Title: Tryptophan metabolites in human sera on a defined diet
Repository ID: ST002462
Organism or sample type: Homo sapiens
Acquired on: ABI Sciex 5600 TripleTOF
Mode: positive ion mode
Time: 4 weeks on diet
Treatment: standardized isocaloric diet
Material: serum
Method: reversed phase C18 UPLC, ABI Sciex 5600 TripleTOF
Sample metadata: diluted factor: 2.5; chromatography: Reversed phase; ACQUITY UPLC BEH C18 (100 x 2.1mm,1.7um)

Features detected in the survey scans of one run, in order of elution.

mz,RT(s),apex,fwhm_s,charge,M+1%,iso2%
292.260,807,1.3e3,11,-,-,-
270.274,807,1.3e3,9,-,-,-
316.262,810,5.2e3,9,1,23,-
294.277,810,4.4e3,9,-,-,-
331.303,810,1.7e3,11,1,25,-
410.309,810,1.7e3,16,2,31,-
334.275,810,1.7e3,9,-,-,-
437.307,810,1.1e3,11,-,-,-
415.320,810,1.0e3,14,-,-,-
271.294,810,9.5e2,25,1,26,-
357.323,812,7.4e3,9,-,-,-
271.237,812,5.2e3,9,1,23,-
413.188,812,4.4e3,9,1,23,-
351.205,812,2.7e3,9,-,-,-
452.333,812,2.0e3,9,-,-,-
432.323,812,1.3e3,18,-,-,-
388.292,812,1.2e3,11,-,-,-
373.319,812,1.1e3,11,-,-,-
485.371,814,3.7e4,7,1,31,9
280.296,814,3.2e4,9,-,-,-
315.254,814,2.7e3,9,-,-,-
293.245,814,1.5e3,14,-,-,-
229.169,814,1.4e3,11,-,-,-
494.386,817,5.7e4,9,1,27,-
413.318,817,5.4e3,34,-,-,-
307.300,817,3.1e3,14,1,24,-
353.273,817,2.6e3,9,-,-,-
453.303,817,2.2e3,12,-,-,-
200.222,819,2.9e3,9,-,-,-
339.256,819,1.7e3,12,-,-,-
483.868,821,1.2e3,11,-,-,-
361.318,821,9.4e2,11,-,-,-
472.371,821,9.3e2,9,2,57,-
482.383,823,7.5e4,9,-,-,-
318.278,823,1.0e4,9,-,-,-
408.358,823,3.3e3,9,1,25,-
461.349,823,3.1e3,9,2,55,-
439.334,823,2.4e3,7,2,42,-
453.339,823,1.8e3,7,-,-,-
480.887,823,1.7e3,11,2,40,-
450.355,823,1.3e3,9,2,40,-
250.206,823,1.2e3,9,-,-,-
458.872,823,1.2e3,11,2,84,-
436.854,823,9.7e2,7,-,-,-
320.294,826,2.6e4,7,1,26,-
281.299,826,1.0e4,7,1,11,-
263.267,826,8.2e3,7,1,29,-
257.256,826,4.1e3,11,-,-,-
228.221,826,3.6e3,11,1,20,-
245.254,826,2.8e3,7,1,19,-
244.219,826,2.3e3,11,-,-,-
327.117,826,1.5e3,11,-,-,-
257.205,826,1.4e3,9,-,-,-
221.199,826,1.2e3,11,-,-,-
226.205,826,1.2e3,11,-,-,-
295.298,826,1.1e3,21,-,-,-
451.324,826,1.1e3,21,-,-,-
478.352,828,3.5e4,9,1,17,2
499.389,828,2.7e3,11,-,-,-
279.680,828,1.4e3,7,-,-,-
291.682,828,1.1e3,11,-,-,-
417.317,833,1.9e3,14,2,36,-
395.300,833,1.6e3,9,2,32,-
391.332,835,3.1e3,18,-,-,-
489.401,835,1.8e3,9,1,48,-
381.270,835,1.2e3,16,-,-,-
497.404,837,5.2e4,9,-,-,-
267.678,837,2.3e3,7,-,-,-
295.262,837,1.6e3,9,-,-,-
277.248,837,1.6e3,9,-,-,-
240.127,837,1.0e3,14,-,-,-
296.293,840,1.3e4,25,1,31,-
318.278,840,1.2e4,14,1,29,-
279.264,840,2.7e3,9,1,14,-
425.339,840,1.8e3,14,-,-,-
239.191,840,1.1e3,12,-,-,-
367.291,842,6.2e3,14,-,-,-
235.196,842,3.7e3,9,-,-,-
490.376,842,3.0e3,11,2,46,-
468.861,842,1.7e3,9,-,-,-
278.280,842,1.6e3,14,-,-,-
487.896,842,1.3e3,11,2,63,-
465.879,842,1.3e3,11,2,62,-
451.287,844,1.1e4,7,-,-,-
429.302,844,7.6e3,11,-,-,-
446.339,844,3.4e3,14,2,35,-
447.401,844,9.2e2,11,-,-,-
392.336,844,9.1e2,21,-,-,-
454.349,846,6.7e3,7,1,23,-
353.273,846,2.5e3,14,-,-,-
435.349,846,1.0e3,9,-,-,-
443.864,846,9.1e2,7,2,51,-
496.400,849,2.1e5,9,-,-,-
497.403,849,1.6e5,9,1,4,7
494.829,849,8.3e3,7,-,-,-
478.388,849,4.3e3,9,-,-,-
276.666,851,9.0e2,16,2,39,-
476.356,853,2.6e3,7,-,-,-
365.180,853,2.2e3,7,1,24,-
432.323,853,1.3e3,11,-,-,-
334.291,853,9.0e2,21,-,-,-
465.303,856,1.5e4,7,1,24,-
443.319,856,5.6e3,7,-,-,-
401.337,856,3.2e3,7,1,25,-
445.369,856,2.9e3,14,-,-,-
281.281,856,2.7e3,12,1,25,-
410.308,856,1.1e3,14,2,44,-
313.273,856,1.1e3,9,1,24,-
388.293,856,1.1e3,14,-,-,-
424.326,856,9.7e2,14,2,43,-
320.294,858,1.2e4,9,-,-,-
298.309,858,6.5e3,12,1,30,-
280.296,858,5.8e3,9,-,-,-
413.317,858,5.5e3,23,1,31,-
391.404,858,2.1e3,12,1,26,-
489.401,858,1.8e3,18,-,-,-
421.284,858,1.7e3,7,-,-,-
449.417,858,1.1e3,11,1,35,-
263.266,858,1.1e3,12,-,-,-
335.165,860,2.6e4,9,1,21,-
313.179,860,4.8e3,14,-,-,-
205.108,860,3.9e3,9,-,-,-
477.377,860,1.5e3,12,-,-,-
149.037,860,1.4e3,9,-,-,-
437.380,860,1.3e3,11,-,-,-
444.384,860,9.9e2,7,-,-,-
455.391,860,9.8e2,12,-,-,-
303.267,860,9.7e2,12,-,-,-
284.327,863,8.0e4,16,1,24,3
480.370,863,6.0e3,16,-,-,-
219.198,863,1.7e3,9,1,18,-
497.884,863,1.2e3,11,-,-,-
438.352,865,6.6e3,7,1,27,-
280.688,865,1.4e3,9,-,-,-
480.404,867,3.7e4,14,1,25,-
298.309,867,8.1e3,14,-,-,-
482.420,869,4.3e4,9,1,27,6
393.272,869,1.9e3,16,-,-,-
402.313,869,1.5e3,7,-,-,-
475.366,869,1.5e3,21,2,38,-
223.193,869,1.2e3,11,1,19,-
469.385,869,1.2e3,23,-,-,-
445.350,872,9.9e3,7,-,-,-
463.290,872,6.0e3,9,-,-,-
301.176,872,5.1e3,9,1,18,4
308.331,872,4.4e3,9,1,22,-
348.328,872,3.0e3,9,1,24,-
149.038,872,1.8e3,9,1,10,-
263.267,872,1.2e3,11,1,23,-
320.294,874,1.4e4,11,-,-,-
280.296,874,6.7e3,11,-,-,-
342.320,874,1.9e3,21,2,45,-
453.350,874,1.4e3,11,2,29,-
283.275,874,1.2e3,12,-,-,-
297.278,874,9.8e2,9,-,-,-
368.469,876,2.6e3,7,-,-,-
449.346,876,2.6e3,18,1,34,-
489.343,876,2.1e3,18,-,-,-
479.322,879,1.2e4,9,1,25,7
413.317,879,8.2e3,21,1,27,-
465.340,879,5.6e3,9,1,26,-
457.337,879,4.4e3,9,-,-,-
425.343,879,3.9e3,9,1,24,17
257.277,879,3.1e3,14,1,21,-
407.330,879,2.5e3,16,1,28,-
395.271,879,2.1e3,11,-,-,-
389.316,879,1.1e3,18,1,37,-
397.259,879,9.4e2,11,-,-,-
228.221,881,9.6e2,9,-,-,-
352.288,883,1.3e4,9,1,23,-
464.371,883,5.2e3,9,-,-,-
214.203,883,4.3e3,7,-,-,-
212.188,883,2.7e3,7,-,-,-
447.402,883,2.7e3,14,1,30,-
197.174,883,1.3e3,12,-,-,-
431.333,883,1.2e3,18,1,24,-
447.369,883,1.0e3,16,-,-,-
200.186,886,1.7e3,11,-,-,-
256.256,886,9.1e2,11,-,-,-
228.257,892,1.2e4,7,1,24,-
346.313,892,2.1e3,18,-,-,-
324.328,892,1.7e3,18,1,26,-
494.421,892,1.7e3,7,-,-,-
214.203,895,2.4e4,9,-,-,-
197.175,895,5.8e3,9,-,-,-
213.172,895,2.5e3,9,-,-,-
177.146,895,1.8e3,11,-,-,-
149.147,895,1.5e3,11,-,-,-
161.149,895,1.3e3,14,-,-,-
407.291,895,9.6e2,9,-,-,-
451.220,897,9.4e3,9,1,23,-
473.205,897,3.7e3,9,1,20,-
395.150,897,1.0e3,9,-,-,-
352.288,899,3.9e4,9,1,20,3
194.136,899,7.0e3,9,-,-,-
170.134,899,6.8e3,7,-,-,-
306.277,899,5.4e3,14,-,-,-
155.122,899,5.2e3,9,-,-,-
153.106,899,4.5e3,9,-,-,-
200.185,899,4.1e3,9,-,-,-
109.110,899,2.8e3,9,-,-,-
375.367,899,2.5e3,12,1,27,-
312.290,899,2.2e3,12,-,-,-
222.171,899,1.5e3,7,-,-,-
107.094,899,1.1e3,9,-,-,-
163.128,899,1.0e3,14,-,-,-
401.339,904,3.3e3,9,1,27,-
122.107,904,1.5e3,55,1,17,-
493.339,911,2.0e4,7,1,31,-
471.354,911,8.3e3,9,1,28,-
323.258,911,1.0e3,7,-,-,-
283.259,911,9.6e2,11,-,-,-
489.386,911,9.4e2,7,-,-,-
278.280,913,3.9e3,16,1,20,-
254.277,915,2.8e4,7,1,20,-
352.288,915,2.8e4,7,1,22,5
194.136,915,8.9e3,9,-,-,-
172.151,915,6.4e3,7,-,-,-
306.276,915,6.4e3,7,1,22,-
155.122,915,4.3e3,7,-,-,-
401.339,915,3.7e3,9,1,21,-
441.338,915,3.5e3,12,1,15,-
210.133,915,2.7e3,9,-,-,-
375.367,915,2.4e3,9,1,25,-
109.110,915,2.2e3,7,-,-,-
171.119,915,1.3e3,9,-,-,-
153.106,915,1.1e3,7,-,-,-
409.307,918,3.7e3,9,1,23,-
321.278,918,1.3e3,9,1,22,-
310.347,920,2.6e4,12,1,23,-
333.319,920,2.5e3,12,1,34,-
392.335,920,1.2e3,25,-,-,-
416.367,922,6.8e3,9,1,35,6
315.212,922,3.6e3,9,1,29,-
349.316,922,3.2e3,7,-,-,-
447.402,922,2.0e3,25,1,35,-
491.432,922,1.1e3,11,1,39,-
482.384,925,2.6e4,7,1,26,-
309.240,925,1.6e3,11,-,-,-
281.696,927,2.2e3,9,-,-,-
254.276,929,8.0e3,11,1,21,-
312.362,932,4.9e3,25,1,22,4
223.193,932,9.5e2,18,-,-,-
277.247,932,9.0e2,11,1,13,-
385.340,934,1.6e3,16,1,27,-
421.308,936,4.4e3,9,-,-,-
429.372,936,2.7e3,18,1,28,-
473.404,936,2.6e3,14,1,25,-
399.322,936,2.0e3,12,1,24,-
427.358,936,9.2e2,23,1,33,-
413.317,941,9.0e3,34,1,28,-
391.332,941,3.7e3,37,-,-,-
380.256,941,1.4e3,14,-,-,-
331.303,941,1.0e3,9,-,-,-
283.296,943,2.9e4,18,1,20,-
265.283,943,2.1e4,18,1,21,3
451.220,943,1.6e4,9,1,19,3
369.396,943,1.3e4,37,1,31,4
242.275,943,6.0e3,7,-,-,-
473.205,943,6.0e3,9,1,21,-
247.270,943,4.1e3,16,1,21,-
348.329,943,3.1e3,16,-,-,-
326.344,943,2.1e3,9,1,26,-
495.191,943,1.4e3,9,1,27,-
199.191,943,1.1e3,16,1,22,-
213.208,943,1.1e3,18,1,23,-
227.226,943,1.0e3,18,-,-,-
485.372,948,9.7e3,9,1,31,-
469.448,948,5.1e3,14,1,32,9
336.367,948,2.1e3,9,1,23,-
376.364,948,1.6e3,11,-,-,-
449.205,950,6.2e3,11,1,23,-
491.432,950,3.5e3,14,1,38,6
471.189,950,1.6e3,11,1,22,-
308.331,950,1.1e3,18,-,-,-
341.308,952,9.7e2,9,-,-,-
466.387,957,5.6e3,7,-,-,-
285.312,957,1.2e3,21,1,29,-
280.295,959,8.9e4,28,1,31,4
263.267,959,1.5e4,16,1,22,-
245.254,959,4.1e3,16,1,19,-
279.413,961,1.0e3,14,-,-,-
302.281,966,6.4e3,16,1,20,-
310.347,968,2.4e3,14,1,23,4
341.346,968,1.3e3,16,1,18,-
359.359,968,9.3e2,16,1,31,-
268.294,973,4.3e3,9,-,-,-
255.226,975,3.3e3,9,2,36,-
380.322,975,2.5e3,9,1,39,-
228.221,975,1.2e3,11,-,-,-
226.206,975,1.0e3,9,-,-,-
336.821,982,4.7e3,28,2,40,-
303.268,982,3.6e3,7,1,23,-
283.296,982,2.4e3,11,1,18,-
265.282,984,1.2e3,14,1,18,-
355.327,987,3.5e3,11,-,-,-
499.389,987,2.1e3,9,-,-,-
377.312,987,1.7e3,7,1,36,-
380.323,989,6.4e3,9,1,24,-
200.186,989,2.5e3,9,-,-,-
56.053,989,2.0e3,11,-,-,-
198.170,989,1.4e3,9,-,-,-
183.156,989,1.1e3,9,-,-,-
222.170,989,1.1e3,7,-,-,-
336.319,994,1.1e4,30,-,-,-
487.420,996,3.4e3,18,1,29,-
435.325,996,1.5e3,14,1,24,-
228.222,996,1.0e3,12,1,21,-
279.264,998,2.4e4,9,1,23,-
443.389,998,2.6e3,16,1,25,-
261.251,998,1.3e3,11,1,22,-
338.381,1001,8.6e4,18,1,30,4
329.310,1001,1.3e4,23,2,45,-
437.341,1001,8.4e3,7,1,23,7
397.343,1001,2.2e3,7,-,-,-
481.410,1001,1.7e3,9,-,-,-
416.359,1001,9.2e2,7,-,-,-
257.204,1003,9.7e2,9,-,-,-
184.093,1005,2.5e3,18,1,12,-
328.302,1005,2.5e3,14,2,43,-
399.358,1005,1.9e3,18,-,-,-
321.353,1005,1.6e3,18,1,24,-
474.526,1005,1.6e3,14,1,26,-
336.366,1005,1.1e3,16,1,37,-
236.263,1005,1.0e3,9,1,22,-
357.295,1005,9.7e2,14,2,48,-
256.292,1012,2.7e5,9,1,26,3
255.487,1012,3.1e3,9,-,-,-
380.324,1012,2.4e3,11,1,26,-
278.277,1012,1.8e3,9,-,-,-
200.186,1014,2.0e3,9,-,-,-
183.156,1014,1.2e3,7,-,-,-
54.012,1017,1.2e4,30,-,-,-
356.337,1017,1.1e4,23,2,45,-
365.344,1017,1.0e3,30,2,35,-
350.337,1019,1.8e3,55,2,49,-
281.280,1019,1.1e3,44,-,-,-
413.316,1024,5.4e4,28,1,27,-
391.332,1024,2.9e4,23,1,27,-
399.374,1024,3.9e3,9,-,-,-
279.191,1024,3.7e3,23,1,18,3
261.178,1024,2.8e3,23,1,18,-
436.395,1024,1.8e3,23,1,34,-
113.142,1024,1.3e3,23,-,-,-
352.259,1026,1.2e3,9,-,-,-
149.038,1030,3.7e3,23,1,9,-
415.324,1033,2.8e3,30,1,18,-
311.331,1033,1.5e3,28,1,22,-
393.343,1035,2.3e3,34,-,-,-
301.289,1044,1.1e3,11,-,-,-
282.311,1049,6.2e5,9,1,29,4
329.286,1049,6.8e3,7,1,28,-
265.283,1051,3.4e4,11,1,20,6
247.270,1051,1.6e4,9,1,23,-
283.017,1051,1.5e4,7,-,-,-
281.422,1051,1.3e4,11,-,-,-
304.296,1051,1.2e4,14,1,19,6
270.310,1051,1.5e3,12,-,-,-
226.241,1051,1.5e3,11,-,-,-
284.182,1051,1.4e3,14,-,-,-
301.791,1051,1.4e3,9,-,-,-
198.205,1051,1.3e3,7,-,-,-
163.164,1051,1.1e3,9,-,-,-
264.298,1051,1.1e3,16,-,-,-
160.634,1051,1.1e3,14,-,-,-
128.118,1051,1.0e3,7,-,-,-
184.188,1051,1.0e3,11,-,-,-
240.259,1051,1.0e3,11,-,-,-
191.200,1051,1.0e3,7,-,-,-
135.128,1051,9.6e2,12,-,-,-
212.223,1051,9.3e2,11,-,-,-
269.257,1053,1.9e4,9,1,17,-
237.247,1053,2.4e3,14,1,17,-
255.260,1053,2.1e3,16,-,-,-
313.311,1063,1.1e3,11,-,-,-
283.314,1067,7.4e4,16,-,-,-
282.311,1070,1.9e5,16,-,-,-
281.422,1070,2.7e3,16,-,-,-
265.283,1076,9.9e3,16,1,22,4
284.318,1076,9.0e3,16,-,-,-
304.296,1076,5.7e3,16,-,-,-
247.270,1076,3.9e3,16,1,26,-
305.283,1079,2.2e4,14,1,20,-
287.269,1079,2.3e3,11,1,32,-
358.687,1083,1.7e3,9,-,-,-
177.146,1088,2.4e3,9,-,-,-
353.342,1088,2.1e3,46,2,49,-
371.311,1093,3.2e3,34,1,17,-
352.334,1093,1.2e3,41,2,44,-
344.330,1095,8.1e3,41,1,3,-
308.330,1095,1.3e3,9,-,-,-
184.093,1099,3.7e3,39,1,9,-
264.299,1099,1.7e3,14,-,-,-
344.830,1099,1.7e3,37,-,-,-
371.812,1099,1.4e3,25,-,-,-
380.298,1099,9.5e2,39,-,-,-
319.300,1102,1.1e3,16,1,25,-
343.327,1104,6.2e4,34,2,48,-
270.310,1104,2.6e3,11,1,18,-
263.267,1106,2.1e4,11,1,20,-
